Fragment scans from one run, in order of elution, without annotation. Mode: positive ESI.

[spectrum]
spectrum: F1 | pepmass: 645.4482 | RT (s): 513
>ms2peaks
162.0798: 3, 184.8694: 8, 188.0963: 3, 311.1958: 4, 325.2077: 3
327.2203: 6, 339.1831: 3, 341.1966: 12, 342.2044: 4, 343.1783: 9
343.2149: 14, 344.1747: 3, 357.1938: 5, 377.2204: 3, 601.4521: 3
627.4412: 4, 643.4347: 28, 645.4487: 100

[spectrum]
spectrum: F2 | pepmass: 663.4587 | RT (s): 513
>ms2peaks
217.1082: 11, 284.8002: 14, 317.1609: 10, 327.1883: 10, 327.2158: 12
341.1992: 55, 343.2123: 73, 344.2186: 16, 345.1928: 14, 357.1929: 29
359.2080: 28, 360.2122: 13, 373.1891: 13, 617.4476: 15, 645.4506: 12
660.4404: 16, 661.4479: 100, 663.4557: 74

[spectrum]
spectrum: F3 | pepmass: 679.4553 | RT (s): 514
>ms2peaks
177.0673: 8, 181.0624: 7, 284.7986: 6, 299.1880: 6, 325.2019: 7
327.1821: 6, 341.1981: 24, 342.2059: 8, 343.2156: 100, 344.2163: 8
357.1880: 9, 359.2123: 12, 361.2247: 7, 371.2050: 7, 375.2059: 10
676.4452: 15, 677.4650: 36, 679.4537: 14

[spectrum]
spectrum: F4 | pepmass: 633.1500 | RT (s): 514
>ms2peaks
161.0707: 3, 177.1100: 2, 184.8666: 4, 188.0938: 4, 200.9334: 2
267.1244: 2, 307.0992: 2, 321.2133: 2, 327.1776: 3, 327.2303: 3
329.1967: 3, 331.1790: 3, 449.3205: 2, 547.4002: 2, 629.4626: 5
630.4482: 11, 631.4578: 16, 633.1503: 100

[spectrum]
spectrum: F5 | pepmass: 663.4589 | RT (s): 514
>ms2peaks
273.1361: 12, 313.2070: 11, 317.1630: 13, 327.1833: 13, 327.2230: 10
329.1998: 10, 341.1981: 40, 343.2152: 72, 344.2181: 24, 345.2239: 10
357.1959: 47, 359.2086: 17, 375.2036: 14, 615.4433: 14, 645.4471: 9
660.4332: 18, 661.4455: 100, 663.4625: 53

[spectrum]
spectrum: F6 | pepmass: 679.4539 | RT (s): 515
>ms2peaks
123.0139: 11, 177.0647: 14, 245.1384: 14, 259.1513: 8, 299.1484: 9
327.1847: 8, 341.2034: 26, 343.2170: 100, 344.2157: 29, 345.1973: 10
357.1972: 11, 359.2104: 21, 373.2170: 9, 375.2058: 8, 376.2061: 9
676.4691: 18, 677.4706: 47, 679.4567: 34

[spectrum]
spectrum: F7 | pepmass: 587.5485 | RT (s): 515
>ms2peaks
80.9143: 3, 121.0765: 4, 147.0875: 4, 184.8686: 8, 186.1223: 3
190.8806: 3, 197.0643: 3, 217.1411: 3, 283.0982: 3, 346.7812: 3
449.1762: 3, 557.9980: 3, 584.4244: 3, 585.4229: 3, 587.5477: 100

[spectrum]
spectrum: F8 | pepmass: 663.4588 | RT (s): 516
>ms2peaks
177.0692: 16, 259.1559: 16, 311.2852: 11, 313.1976: 12, 327.2177: 22
336.1473: 10, 341.1985: 79, 342.2056: 22, 343.2149: 62, 344.2210: 12
357.1962: 54, 358.1996: 23, 359.2031: 20, 375.2033: 14, 617.4568: 11
660.4319: 15, 661.4437: 96, 663.4611: 100

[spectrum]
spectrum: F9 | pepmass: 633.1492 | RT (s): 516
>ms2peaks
133.0745: 6, 163.0487: 4, 165.0695: 5, 175.0897: 5, 188.0981: 7
277.1262: 6, 283.1912: 4, 319.1025: 5, 325.2073: 6, 326.2060: 5
329.2002: 10, 343.2107: 7, 363.1663: 4, 629.4507: 9, 630.4616: 25
631.3534: 5, 631.4648: 31, 633.1509: 100

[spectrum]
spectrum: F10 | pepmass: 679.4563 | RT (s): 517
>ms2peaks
177.0722: 5, 184.8692: 5, 200.9349: 7, 209.0596: 7, 259.1501: 7
325.1991: 9, 341.1977: 15, 342.2006: 15, 343.2145: 100, 344.2182: 16
357.1962: 10, 359.2088: 11, 373.1846: 9, 373.2312: 11, 375.2059: 18
676.4637: 19, 677.4742: 44, 679.4604: 17

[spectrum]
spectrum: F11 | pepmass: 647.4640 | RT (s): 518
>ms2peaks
243.1244: 6, 264.2524: 6, 299.1510: 12, 327.2183: 8, 341.2006: 26
343.2175: 9, 344.2157: 7, 346.7753: 5, 357.1954: 25, 358.2003: 5
373.1920: 8, 517.3929: 4, 601.4543: 15, 644.4304: 8, 645.4489: 100
647.4628: 62

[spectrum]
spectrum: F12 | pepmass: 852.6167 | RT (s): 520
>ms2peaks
86.0635: 9, 107.0574: 7, 119.0555: 6, 128.1166: 10, 184.0522: 15
201.1460: 6, 284.8069: 7, 327.3174: 7, 425.2919: 7, 428.3111: 7
665.5873: 8, 667.6018: 100, 668.6096: 43, 669.6046: 13, 806.7171: 7
848.7157: 14, 849.7178: 24, 850.7306: 22

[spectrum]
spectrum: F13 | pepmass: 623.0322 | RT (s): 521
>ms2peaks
289.9291: 6, 290.9156: 5, 331.9438: 9, 351.9496: 7, 353.9452: 4
393.9637: 17, 395.9609: 3, 413.9715: 14, 415.9677: 11, 455.9829: 17
457.9796: 5, 475.9904: 19, 477.9860: 30, 540.0041: 84, 541.0068: 11
558.0149: 26, 623.0313: 100

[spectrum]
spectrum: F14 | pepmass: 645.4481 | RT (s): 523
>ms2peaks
299.1492: 5, 299.2207: 7, 323.1867: 11, 324.1915: 5, 327.2190: 15
328.2293: 5, 339.1848: 5, 341.1995: 100, 342.2009: 25, 343.1786: 6
343.2133: 21, 357.1932: 13, 358.1944: 5, 643.4330: 31, 645.4484: 72

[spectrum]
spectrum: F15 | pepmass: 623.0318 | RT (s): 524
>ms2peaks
289.9293: 4, 331.9434: 7, 351.9509: 5, 373.9567: 4, 393.9662: 15
413.9720: 8, 415.9655: 10, 455.9817: 14, 457.9815: 4, 475.9902: 15
477.9849: 25, 540.0034: 74, 541.0084: 8, 558.0151: 22, 623.0325: 100

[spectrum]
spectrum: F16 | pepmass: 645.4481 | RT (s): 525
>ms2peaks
262.2375: 4, 299.1475: 7, 299.2217: 34, 300.1544: 3, 327.2216: 4
339.1797: 4, 341.1998: 57, 342.2035: 16, 343.2130: 78, 344.2170: 8
357.1924: 21, 358.1988: 4, 359.2104: 8, 519.5051: 4, 625.4243: 3
627.4426: 5, 643.4349: 28, 645.4497: 100

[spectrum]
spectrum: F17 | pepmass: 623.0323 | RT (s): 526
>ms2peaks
269.9232: 5, 289.9316: 6, 331.9440: 7, 351.9492: 6, 353.9466: 4
393.9633: 15, 413.9729: 11, 415.9663: 10, 455.9817: 15, 457.9778: 4
475.9892: 16, 477.9854: 27, 478.9841: 4, 540.0047: 77, 541.0058: 9
558.0156: 25, 559.0184: 4, 623.0320: 100

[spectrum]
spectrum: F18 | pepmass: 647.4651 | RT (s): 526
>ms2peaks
299.2223: 11, 325.2007: 7, 327.2199: 5, 341.1988: 26, 342.1988: 7
343.2151: 24, 344.2218: 7, 357.1967: 7, 502.5015: 4, 644.4335: 5
645.4486: 100, 647.4626: 48

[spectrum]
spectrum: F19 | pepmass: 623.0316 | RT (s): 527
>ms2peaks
269.9234: 4, 289.9315: 7, 290.9146: 4, 331.9443: 11, 351.9510: 8
352.9391: 4, 373.9553: 4, 393.9642: 17, 413.9697: 13, 415.9661: 13
455.9818: 18, 457.9800: 5, 475.9896: 21, 477.9859: 33, 540.0045: 85
541.0072: 11, 558.0153: 27, 623.0313: 100

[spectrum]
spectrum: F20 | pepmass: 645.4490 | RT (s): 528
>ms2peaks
299.1487: 4, 325.2047: 13, 327.2164: 7, 339.1850: 5, 341.1989: 43
342.2042: 8, 343.1790: 9, 343.2138: 24, 357.1931: 22, 358.1933: 6
359.2102: 7, 373.1980: 6, 500.4749: 5, 503.5144: 4, 518.5027: 7
629.4453: 5, 643.4370: 32, 645.4501: 100

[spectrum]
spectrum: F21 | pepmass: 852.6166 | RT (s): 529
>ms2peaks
113.1040: 9, 135.0884: 7, 141.1366: 7, 155.1555: 7, 184.0520: 29
241.0499: 6, 241.0900: 8, 284.8002: 6, 383.3646: 7, 652.6136: 7
665.5833: 6, 667.6032: 100, 668.6083: 47, 669.6134: 10, 848.7191: 19
849.7180: 27, 850.7315: 21, 851.0734: 6

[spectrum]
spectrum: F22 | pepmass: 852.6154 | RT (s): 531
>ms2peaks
113.1041: 7, 170.1733: 6, 181.0619: 6, 184.0534: 31, 184.8670: 8
241.0877: 11, 328.2224: 8, 343.2103: 10, 545.2538: 5, 647.9872: 5
665.5764: 6, 667.6028: 100, 668.6127: 29, 669.6135: 8, 806.7215: 7
848.7164: 13, 849.7158: 22, 850.7278: 17

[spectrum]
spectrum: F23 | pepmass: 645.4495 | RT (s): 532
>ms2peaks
147.0914: 7, 262.2379: 9, 280.2482: 8, 325.2032: 8, 327.2203: 22
341.1999: 96, 342.2051: 30, 343.2115: 29, 345.2263: 6, 355.1811: 8
357.1939: 92, 358.2000: 21, 373.1898: 6, 375.2109: 10, 518.4894: 10
519.4896: 6, 643.4353: 45, 645.4478: 100

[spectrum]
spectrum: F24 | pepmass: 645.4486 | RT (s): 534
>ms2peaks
262.2412: 9, 325.2054: 23, 327.2195: 30, 341.1973: 84, 342.2004: 25
343.2150: 41, 344.2127: 11, 355.1796: 11, 357.1965: 55, 358.1995: 15
375.2097: 11, 377.2191: 10, 500.4764: 13, 502.4928: 9, 518.4895: 14
601.4587: 9, 643.4348: 52, 645.4490: 100

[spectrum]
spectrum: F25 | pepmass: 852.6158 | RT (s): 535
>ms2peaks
128.1156: 17, 184.0520: 22, 285.8067: 6, 343.2114: 7, 428.3063: 7
429.3177: 7, 483.2581: 6, 650.5744: 5, 651.6061: 6, 665.5801: 6
667.6041: 100, 668.6026: 36, 669.6084: 14, 807.7280: 5, 848.7177: 13
849.6057: 5, 849.7155: 19, 850.7343: 18

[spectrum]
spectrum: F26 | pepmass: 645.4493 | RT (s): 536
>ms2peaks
184.8676: 9, 233.1409: 6, 262.2361: 11, 325.2071: 16, 327.2177: 14
341.1985: 86, 342.2028: 20, 343.2141: 31, 344.2143: 7, 357.1946: 100
358.1986: 25, 359.2116: 7, 377.2229: 8, 500.4759: 11, 518.4924: 18
519.4902: 6, 643.4355: 43, 645.4467: 95

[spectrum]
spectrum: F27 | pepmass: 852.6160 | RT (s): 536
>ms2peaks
85.0677: 8, 105.0379: 6, 113.1034: 5, 128.1162: 9, 129.1270: 7
133.0732: 5, 184.0525: 28, 284.8022: 8, 383.3609: 8, 428.2905: 6
651.6049: 6, 665.5997: 8, 667.6008: 100, 668.6096: 29, 669.6069: 13
848.7104: 10, 849.7127: 21, 850.7237: 24

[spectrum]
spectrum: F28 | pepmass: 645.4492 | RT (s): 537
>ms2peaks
184.8663: 5, 262.2374: 12, 327.2222: 11, 329.1978: 5, 341.1998: 63
342.2029: 18, 343.2108: 12, 344.2217: 5, 357.1967: 92, 358.1994: 26
359.2053: 7, 373.1913: 7, 375.2054: 5, 500.4832: 11, 501.4836: 5
518.4904: 13, 643.4317: 31, 645.4482: 100

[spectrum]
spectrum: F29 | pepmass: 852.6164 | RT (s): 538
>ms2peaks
128.1166: 10, 135.0915: 7, 184.0539: 35, 184.8660: 7, 241.0876: 19
327.2148: 17, 328.2215: 7, 346.7892: 11, 446.7122: 8, 512.3338: 7
545.3325: 6, 651.5967: 8, 667.6057: 100, 668.6093: 50, 669.6113: 15
848.7136: 14, 849.7224: 37, 850.7233: 12

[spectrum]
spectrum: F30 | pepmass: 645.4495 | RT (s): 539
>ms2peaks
325.2031: 6, 327.2221: 8, 340.1938: 5, 341.1999: 33, 342.2025: 9
343.2138: 22, 344.2213: 6, 346.7737: 5, 357.1945: 100, 358.1989: 26
373.1887: 6, 375.2088: 8, 500.4807: 14, 501.4793: 5, 502.4976: 5
518.4945: 6, 643.4386: 27, 645.4481: 88

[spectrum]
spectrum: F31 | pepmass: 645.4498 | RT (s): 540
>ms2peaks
341.1970: 10, 343.2148: 6, 357.1949: 100, 358.1990: 25, 359.2029: 5
373.1897: 5, 375.2057: 5, 518.4906: 5, 643.4317: 11, 645.4490: 49

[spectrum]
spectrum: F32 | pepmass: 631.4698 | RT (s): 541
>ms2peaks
151.0480: 2, 184.8669: 5, 267.1049: 1, 284.7980: 2, 291.1445: 1
327.1804: 18, 327.2191: 7, 328.1848: 5, 331.1717: 1, 355.2172: 1
487.3591: 2, 505.3648: 17, 506.3663: 9, 613.4663: 2, 614.4688: 2
628.4372: 4, 629.4554: 14, 631.4686: 100

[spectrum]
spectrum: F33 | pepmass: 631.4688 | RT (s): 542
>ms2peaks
184.8680: 4, 188.0966: 3, 195.0793: 3, 231.0803: 3, 301.2066: 3
315.1815: 3, 319.2024: 2, 327.1821: 26, 327.2172: 12, 328.1926: 3
346.7846: 3, 374.1918: 3, 505.3605: 10, 506.3656: 2, 613.4609: 3
628.4479: 6, 629.4514: 37, 631.4703: 100

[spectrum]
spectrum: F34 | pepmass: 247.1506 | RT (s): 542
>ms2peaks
107.0301: 5, 124.0592: 100, 125.0636: 6, 148.0630: 25, 165.0898: 12

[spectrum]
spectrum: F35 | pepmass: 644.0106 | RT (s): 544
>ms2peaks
262.2402: 21, 284.7999: 10, 302.8167: 10, 341.1990: 49, 343.2119: 23
357.1951: 100, 358.1989: 24, 359.2042: 10, 373.1912: 10, 500.4811: 27
501.4838: 12, 502.4968: 16, 518.4920: 75, 519.4919: 32, 520.4987: 14
641.4147: 16, 642.4155: 27, 644.0150: 32

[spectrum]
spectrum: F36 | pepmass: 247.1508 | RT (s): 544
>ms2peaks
81.0370: 9, 105.0406: 7, 107.0267: 6, 124.0595: 100, 125.0633: 5
135.9494: 9, 148.0624: 27, 165.0912: 11, 166.0956: 5, 189.0951: 5
228.2160: 5

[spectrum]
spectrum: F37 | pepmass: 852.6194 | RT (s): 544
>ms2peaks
85.0666: 10, 109.0693: 9, 123.0107: 10, 128.1171: 18, 184.0519: 56
184.8696: 10, 284.8006: 9, 327.3147: 10, 383.3618: 15, 425.2952: 9
446.7060: 10, 667.6039: 100, 668.6061: 50, 669.6098: 14, 848.7179: 19
849.5903: 15, 849.7184: 32, 850.7239: 32

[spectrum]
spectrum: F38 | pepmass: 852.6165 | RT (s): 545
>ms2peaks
85.0659: 12, 127.1193: 6, 128.1151: 13, 184.0525: 32, 284.8033: 6
312.2670: 5, 383.3618: 8, 423.1992: 6, 667.6037: 100, 668.6052: 37
669.6146: 15, 688.4875: 5, 804.7567: 6, 806.7338: 7, 848.7197: 9
849.7182: 11, 850.5978: 5, 850.7435: 16

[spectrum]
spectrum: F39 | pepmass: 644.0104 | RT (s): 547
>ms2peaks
262.2385: 13, 280.2505: 22, 327.2235: 14, 329.2039: 12, 339.1835: 18
340.1922: 10, 341.1979: 60, 343.2194: 14, 346.7787: 11, 355.1806: 13
357.1936: 100, 358.1953: 22, 500.4794: 42, 501.4853: 23, 518.4916: 39
519.4930: 21, 627.4388: 14, 641.4301: 13

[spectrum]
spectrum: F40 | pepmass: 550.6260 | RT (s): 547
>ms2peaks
95.0534: 2, 121.0745: 1, 181.0632: 2, 184.8685: 6, 190.8769: 2
191.0519: 1, 197.0616: 1, 213.0623: 2, 223.0808: 1, 237.0961: 1
279.1106: 1, 291.1398: 1, 298.3360: 3, 346.7869: 2, 547.4543: 1
550.6276: 100

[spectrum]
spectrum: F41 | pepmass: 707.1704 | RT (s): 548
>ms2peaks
184.8682: 1, 200.9325: 1, 204.0424: 1, 223.0423: 1, 284.8000: 1
343.2165: 1, 355.0566: 1, 356.0622: 1, 357.0602: 1, 357.1876: 1
387.2065: 1, 644.0165: 1, 659.4679: 1, 671.4145: 1, 704.4782: 1
705.4673: 2, 705.5898: 1, 707.1706: 100

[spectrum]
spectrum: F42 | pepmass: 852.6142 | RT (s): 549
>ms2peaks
128.1166: 12, 169.1726: 5, 172.9973: 6, 183.1910: 6, 184.0492: 15
241.0901: 5, 284.8050: 6, 285.8066: 7, 425.3054: 6, 446.7141: 6
665.5854: 7, 667.6005: 100, 668.6070: 47, 669.6119: 10, 710.1733: 8
848.7161: 11, 849.7184: 16, 850.7320: 18

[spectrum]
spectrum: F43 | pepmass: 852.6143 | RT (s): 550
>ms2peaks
71.0468: 10, 99.0843: 11, 106.0192: 10, 128.1155: 11, 133.0762: 8
141.1401: 7, 184.0534: 40, 185.0550: 7, 226.9353: 7, 284.7991: 16
325.2049: 8, 383.3638: 8, 667.6041: 100, 668.6086: 48, 669.6051: 16
848.7045: 19, 849.7189: 32, 850.7266: 27

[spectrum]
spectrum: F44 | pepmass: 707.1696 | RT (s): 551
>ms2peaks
181.0655: 2, 184.8684: 3, 185.8722: 2, 190.8778: 2, 265.0880: 2
284.8048: 4, 307.1444: 3, 329.1580: 3, 343.2123: 4, 346.7799: 2
355.0591: 3, 388.2147: 3, 399.2384: 3, 401.2213: 2, 644.0151: 7
703.4960: 3, 705.4808: 3, 707.1710: 100

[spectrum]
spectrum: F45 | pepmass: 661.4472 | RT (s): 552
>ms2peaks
284.8015: 16, 299.1569: 9, 325.2039: 9, 339.1874: 20, 341.1976: 24
343.2157: 100, 344.2157: 12, 355.1736: 11, 357.1916: 16, 359.2104: 21
373.1896: 9, 375.2039: 9, 643.4329: 11, 658.4602: 11, 659.4376: 31
659.4660: 37, 659.5262: 12, 661.4449: 53

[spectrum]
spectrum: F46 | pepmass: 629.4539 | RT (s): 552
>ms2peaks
120.0247: 4, 137.0320: 4, 161.0705: 7, 184.8664: 9, 188.0966: 21
189.1006: 4, 223.0489: 4, 229.1423: 9, 243.1237: 7, 323.1367: 4
325.1992: 7, 326.2119: 8, 327.2185: 5, 609.4351: 4, 627.3480: 5
627.4370: 70, 627.5136: 5, 629.4534: 100

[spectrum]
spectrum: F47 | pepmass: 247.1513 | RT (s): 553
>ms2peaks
124.0582: 100, 125.0629: 6, 148.0606: 25, 149.0665: 6, 150.9389: 6
155.9501: 5, 165.0901: 13

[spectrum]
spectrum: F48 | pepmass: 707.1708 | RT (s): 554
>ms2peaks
162.8831: 5, 209.1004: 4, 295.1524: 5, 313.1948: 4, 341.2042: 5
358.1967: 4, 369.1338: 4, 373.1955: 4, 376.2169: 6, 405.1775: 6
405.2167: 7, 405.2506: 4, 644.0165: 5, 645.0066: 4, 645.4417: 5
704.4850: 7, 705.4859: 9, 707.1711: 100

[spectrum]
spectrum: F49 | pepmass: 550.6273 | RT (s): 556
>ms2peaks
95.0589: 1, 125.0393: 1, 162.8855: 1, 174.0279: 1, 179.0822: 1
184.8671: 6, 190.8779: 1, 215.1083: 1, 223.0424: 1, 269.1270: 1
279.1416: 2, 307.1405: 1, 475.4138: 1, 491.2655: 1, 550.6284: 100

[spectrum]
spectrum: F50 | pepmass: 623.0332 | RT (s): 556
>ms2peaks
269.9235: 4, 289.9314: 6, 290.9154: 4, 331.9437: 7, 351.9532: 6
373.9579: 5, 393.9652: 18, 413.9707: 12, 415.9667: 11, 455.9808: 16
457.9796: 5, 475.9899: 15, 477.9851: 29, 540.0048: 82, 541.0067: 10
558.0156: 27, 623.0319: 100

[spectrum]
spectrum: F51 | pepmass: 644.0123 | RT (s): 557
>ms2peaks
297.2079: 41, 325.2010: 22, 339.1843: 29, 340.1838: 17, 341.1996: 100
342.1970: 27, 343.2150: 39, 357.1951: 96, 358.1950: 17, 373.1881: 29
500.4771: 59, 501.4804: 28, 502.4957: 25, 518.4921: 73, 519.4968: 42
520.5101: 19, 641.4254: 36, 644.0125: 32

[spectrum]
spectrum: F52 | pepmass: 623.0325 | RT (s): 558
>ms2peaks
289.9300: 6, 331.9449: 11, 351.9513: 8, 353.9473: 4, 393.9631: 20
413.9711: 15, 415.9686: 14, 455.9835: 17, 457.9803: 6, 475.9887: 20
477.9861: 33, 540.0041: 96, 541.0071: 9, 558.0158: 30, 559.0195: 4
623.0320: 100

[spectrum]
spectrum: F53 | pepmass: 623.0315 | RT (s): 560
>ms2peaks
269.9228: 4, 289.9315: 6, 331.9449: 9, 351.9504: 8, 353.9473: 4
373.9542: 3, 393.9633: 18, 413.9721: 12, 415.9650: 11, 455.9829: 16
457.9786: 7, 475.9895: 19, 477.9860: 31, 478.9807: 3, 540.0043: 82
541.0040: 8, 558.0140: 29, 623.0317: 100

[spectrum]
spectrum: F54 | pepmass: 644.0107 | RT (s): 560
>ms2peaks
184.8672: 28, 209.0611: 17, 262.2348: 30, 264.2531: 16, 327.1955: 15
329.2004: 20, 337.2245: 19, 341.1963: 50, 343.2129: 39, 357.1955: 100
359.2080: 29, 373.1887: 15, 500.4838: 29, 501.4767: 17, 518.4944: 29
641.4243: 30, 642.4282: 22, 644.0148: 15

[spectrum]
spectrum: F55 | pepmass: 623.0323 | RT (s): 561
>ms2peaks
289.9306: 4, 331.9448: 7, 351.9508: 6, 393.9651: 16, 413.9703: 8
415.9672: 12, 455.9833: 13, 457.9759: 5, 475.9911: 19, 477.9857: 29
540.0045: 80, 541.0057: 12, 558.0160: 27, 623.0319: 100

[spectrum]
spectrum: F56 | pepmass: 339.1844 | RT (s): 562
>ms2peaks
79.9876: 61, 121.0750: 75, 131.0632: 59, 166.0384: 58, 173.0754: 62
173.1121: 58, 178.9630: 66, 184.8681: 52, 209.0598: 74, 237.0952: 62
249.0936: 79, 251.1067: 71, 296.3174: 100, 337.1124: 87, 337.1539: 55
337.1834: 73, 339.1833: 82

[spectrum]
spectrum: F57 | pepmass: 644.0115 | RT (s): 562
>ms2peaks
126.0036: 15, 184.8692: 38, 189.1434: 21, 259.1511: 14, 262.2380: 33
284.7986: 14, 327.2259: 19, 329.1563: 15, 341.1989: 66, 355.2152: 15
357.1937: 100, 358.2092: 14, 373.1845: 15, 375.2032: 21, 500.4783: 42
518.4912: 43, 641.4176: 22, 642.4340: 20

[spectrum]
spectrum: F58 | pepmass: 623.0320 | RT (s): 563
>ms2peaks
269.9235: 4, 289.9297: 6, 290.9159: 4, 291.9241: 5, 331.9438: 10
351.9501: 8, 393.9647: 20, 413.9703: 12, 415.9666: 12, 416.9548: 4
455.9829: 17, 457.9787: 5, 475.9899: 21, 477.9850: 33, 540.0040: 93
541.0042: 9, 558.0151: 29, 623.0312: 100

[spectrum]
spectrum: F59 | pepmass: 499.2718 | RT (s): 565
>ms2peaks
497.2698: 4, 497.3928: 100, 499.2712: 44

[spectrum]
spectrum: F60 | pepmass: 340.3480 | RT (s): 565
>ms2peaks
69.0299: 6, 70.0367: 4, 97.0221: 5, 97.0678: 5, 102.0597: 5
123.0124: 6, 125.0687: 4, 183.0942: 5, 204.0446: 7, 209.0598: 12
223.0819: 4, 256.2455: 6, 296.3167: 10, 298.2670: 5, 340.3490: 100

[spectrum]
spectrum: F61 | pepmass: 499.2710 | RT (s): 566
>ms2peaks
90.9431: 2, 107.0555: 2, 123.0157: 4, 137.0303: 2, 158.9394: 3
181.0586: 2, 184.8693: 6, 184.9903: 2, 193.0614: 2, 237.0907: 2
251.1160: 2, 252.8623: 3, 267.1089: 2, 343.1489: 2, 346.7769: 2
497.2678: 2, 497.3929: 21, 499.2715: 100

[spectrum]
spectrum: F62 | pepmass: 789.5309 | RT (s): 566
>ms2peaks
181.0262: 30, 327.2187: 100, 328.2223: 21, 485.2825: 19, 486.2882: 7

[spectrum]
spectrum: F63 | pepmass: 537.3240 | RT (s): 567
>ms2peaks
147.0919: 6, 184.8688: 14, 253.0264: 56, 256.2468: 6, 271.0384: 6
282.2676: 23, 283.2693: 8, 309.0948: 70, 310.0959: 18, 311.2826: 6
365.1611: 100, 366.1650: 17, 383.1702: 7, 421.2257: 17, 422.2273: 7
497.2704: 6, 499.2702: 86, 500.2767: 18

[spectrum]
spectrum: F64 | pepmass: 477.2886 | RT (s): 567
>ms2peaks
129.0276: 5, 147.0926: 6, 179.0839: 8, 184.8688: 8, 193.0646: 13
197.0939: 4, 204.0429: 7, 253.0288: 100, 254.0268: 9, 271.0406: 4
309.0932: 41, 310.0951: 5, 340.1863: 5, 365.1621: 26, 366.1597: 12
461.2586: 9, 474.3553: 5, 475.3235: 11

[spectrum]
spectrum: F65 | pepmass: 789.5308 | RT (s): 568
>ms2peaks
181.0259: 31, 327.2191: 100, 328.2226: 22, 485.2839: 16, 486.2861: 4

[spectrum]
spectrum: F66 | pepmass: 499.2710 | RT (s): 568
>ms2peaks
123.0507: 7, 158.9431: 8, 162.8827: 7, 165.0673: 6, 181.0594: 6
184.8664: 14, 203.0050: 6, 223.0752: 7, 237.0960: 7, 251.1176: 6
256.0739: 5, 284.8031: 10, 310.1124: 5, 339.1835: 8, 340.1877: 6
497.2260: 5, 497.3957: 15, 499.2699: 100

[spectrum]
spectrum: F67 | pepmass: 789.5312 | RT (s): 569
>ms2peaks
181.0261: 29, 327.2193: 100, 328.2229: 20, 329.2248: 4, 485.2832: 15
486.2863: 5

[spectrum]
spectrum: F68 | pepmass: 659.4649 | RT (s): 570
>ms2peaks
216.9030: 12, 284.8024: 10, 325.2011: 20, 327.2208: 33, 341.1980: 25
342.2021: 10, 343.2166: 64, 355.2155: 71, 356.2203: 20, 357.1938: 22
359.2060: 15, 371.2076: 23, 372.2107: 12, 657.3812: 10, 657.4494: 26
657.5120: 11, 657.6016: 13, 659.4653: 100

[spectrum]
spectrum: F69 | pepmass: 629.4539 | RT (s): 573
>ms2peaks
165.0282: 8, 184.8688: 5, 313.1989: 4, 327.2186: 5, 341.1991: 100
342.2018: 26, 343.2108: 6, 357.1958: 8, 359.2086: 9, 611.4395: 5
627.4385: 23, 629.4531: 81

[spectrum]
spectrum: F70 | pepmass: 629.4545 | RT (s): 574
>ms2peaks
165.0294: 5, 341.1987: 100, 342.2025: 20, 357.1931: 8, 359.2105: 5
629.4532: 36

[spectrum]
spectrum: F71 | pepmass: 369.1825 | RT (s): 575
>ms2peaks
121.0336: 15, 123.0133: 50, 137.0336: 18, 139.0445: 16, 167.0829: 16
179.0845: 15, 181.0609: 16, 183.0413: 26, 184.8680: 100, 185.8758: 21
193.0645: 15, 237.0919: 16, 239.0708: 15, 251.1106: 32, 366.3692: 18
367.1205: 30

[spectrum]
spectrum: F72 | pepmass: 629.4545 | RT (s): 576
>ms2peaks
165.0299: 5, 341.1990: 100, 342.2023: 23, 357.1951: 6, 359.2108: 6
629.4544: 29

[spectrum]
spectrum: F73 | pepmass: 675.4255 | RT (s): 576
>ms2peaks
119.0591: 2, 184.8664: 6, 235.1116: 3, 275.1499: 3, 284.8032: 6
313.2018: 4, 339.1836: 6, 341.2014: 6, 342.2009: 3, 343.2123: 3
349.1483: 4, 357.1985: 4, 373.1854: 3, 438.1969: 3, 672.4276: 3
673.4454: 4, 673.5322: 4, 675.4261: 100

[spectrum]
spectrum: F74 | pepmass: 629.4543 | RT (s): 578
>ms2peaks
165.0306: 4, 313.2018: 5, 341.1985: 100, 342.2029: 24, 343.2070: 5
357.1945: 8, 359.2079: 5, 627.4374: 4, 629.4545: 44

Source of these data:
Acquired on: maXis
Preparation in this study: Dried coral extracted with dichloromethane-methanol (1:1); reverse phase C18 LC, ESI positive, maXis QTOF; technical replicates and duplicate injections; internal standard added.
Study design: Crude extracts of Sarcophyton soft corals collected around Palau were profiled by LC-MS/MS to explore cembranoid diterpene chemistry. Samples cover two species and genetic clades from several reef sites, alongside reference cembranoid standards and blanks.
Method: C18 reverse phase, ESI positive, maXis
Extract: dichloromethane-methanol (1:1)
Material: cembrane diterpene reference compounds
Run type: standard
Data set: Sarcophyton coral samples from Palau
